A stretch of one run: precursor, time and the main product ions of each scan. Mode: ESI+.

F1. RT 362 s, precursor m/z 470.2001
329.137; 50 | 343.116; 41 | 357.128; 46 | 361.163; 38 | 375.142; 69 | 389.156; 69 | 403.133; 59 | 407.169; 48 | 417.142; 56 | 417.199; 47 | 421.149; 51 | 435.156; 100 | 435.206; 45 | 453.178; 41

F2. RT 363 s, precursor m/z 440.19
299.126; 45 | 317.137; 39 | 327.121; 42 | 345.132; 58 | 359.147; 47 | 363.142; 36 | 373.126; 38 | 377.158; 45 | 387.140; 50 | 387.180; 53 | 391.135; 33 | 405.152; 100 | 405.192; 60 | 423.161; 55

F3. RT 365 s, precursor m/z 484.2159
109.064; 38 | 311.126; 39 | 315.121; 39 | 329.137; 46 | 343.153; 40 | 371.147; 46 | 389.159; 55 | 403.173; 45 | 417.152; 37 | 421.146; 36 | 431.164; 58 | 435.162; 36 | 449.182; 100 | 467.191; 36

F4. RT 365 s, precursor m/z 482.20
109.064; 41 | 135.080; 38 | 341.136; 38 | 369.130; 45 | 373.160; 39 | 383.186; 39 | 401.152; 52 | 415.133; 43 | 419.163; 50 | 429.194; 64 | 433.148; 44 | 447.153; 100 | 447.216; 51 | 465.170; 51

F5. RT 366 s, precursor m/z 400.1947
190.049; 86 | 208.060; 97 | 245.117; 38 | 259.132; 34 | 287.126; 46 | 291.121; 33 | 305.136; 51 | 319.153; 43 | 333.131; 44 | 337.163; 37 | 347.148; 46 | 351.142; 48 | 365.158; 100 | 383.171; 43

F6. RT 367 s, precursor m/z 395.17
187.111; 26 | 215.107; 31 | 257.115; 37 | 271.132; 40 | 289.142; 28 | 299.126; 35 | 317.136; 41 | 331.153; 28 | 349.163; 30 | 363.142; 40 | 377.156; 53 | 377.197; 31 | 378.157; 31 | 395.168; 100

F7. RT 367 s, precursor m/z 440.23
299.126; 36 | 317.137; 37 | 327.121; 39 | 345.132; 52 | 359.147; 46 | 359.184; 43 | 373.123; 46 | 377.158; 40 | 387.136; 45 | 387.183; 54 | 391.135; 49 | 405.147; 100 | 405.191; 61 | 423.160; 67

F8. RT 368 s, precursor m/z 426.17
285.147; 38 | 313.142; 50 | 331.115; 41 | 331.152; 55 | 345.169; 46 | 363.141; 48 | 363.180; 44 | 373.163; 65 | 377.117; 38 | 377.163; 43 | 391.135; 71 | 391.174; 100 | 409.138; 47 | 409.194; 52

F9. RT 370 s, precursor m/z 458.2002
109.064; 46 | 205.085; 43 | 271.129; 41 | 289.106; 42 | 303.121; 46 | 317.137; 46 | 331.115; 48 | 345.132; 59 | 363.142; 76 | 377.159; 62 | 391.135; 52 | 405.147; 74 | 409.150; 47 | 423.163; 100

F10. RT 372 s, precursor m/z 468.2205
299.126; 46 | 313.142; 47 | 327.157; 42 | 345.132; 47 | 355.153; 66 | 373.125; 54 | 373.162; 46 | 387.181; 65 | 401.160; 51 | 405.198; 43 | 415.171; 86 | 419.177; 42 | 433.143; 60 | 433.190; 100

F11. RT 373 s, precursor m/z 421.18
109.064; 56 | 119.085; 55 | 145.100; 56 | 157.101; 55 | 161.095; 64 | 189.090; 79 | 283.131; 70 | 297.147; 57 | 301.141; 56 | 315.158; 60 | 325.141; 55 | 343.153; 95 | 357.168; 63 | 403.177; 100

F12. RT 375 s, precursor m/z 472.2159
109.064; 58 | 167.070; 44 | 177.090; 41 | 257.116; 37 | 303.122; 37 | 317.137; 37 | 359.147; 53 | 377.117; 45 | 377.159; 45 | 387.142; 36 | 405.154; 54 | 419.164; 59 | 423.173; 44 | 437.181; 100

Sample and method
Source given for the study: environmental samples
MS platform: Q Exactive
Preparation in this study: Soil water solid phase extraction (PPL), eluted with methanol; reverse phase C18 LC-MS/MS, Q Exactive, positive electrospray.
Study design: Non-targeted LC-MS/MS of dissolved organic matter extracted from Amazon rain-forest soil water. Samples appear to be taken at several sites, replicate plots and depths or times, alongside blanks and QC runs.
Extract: solid phase extraction (PPL), methanol
Material: soil dissolved organic matter
Method: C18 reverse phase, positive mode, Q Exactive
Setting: Amazon rain-forest soil
Study: Soil DOM
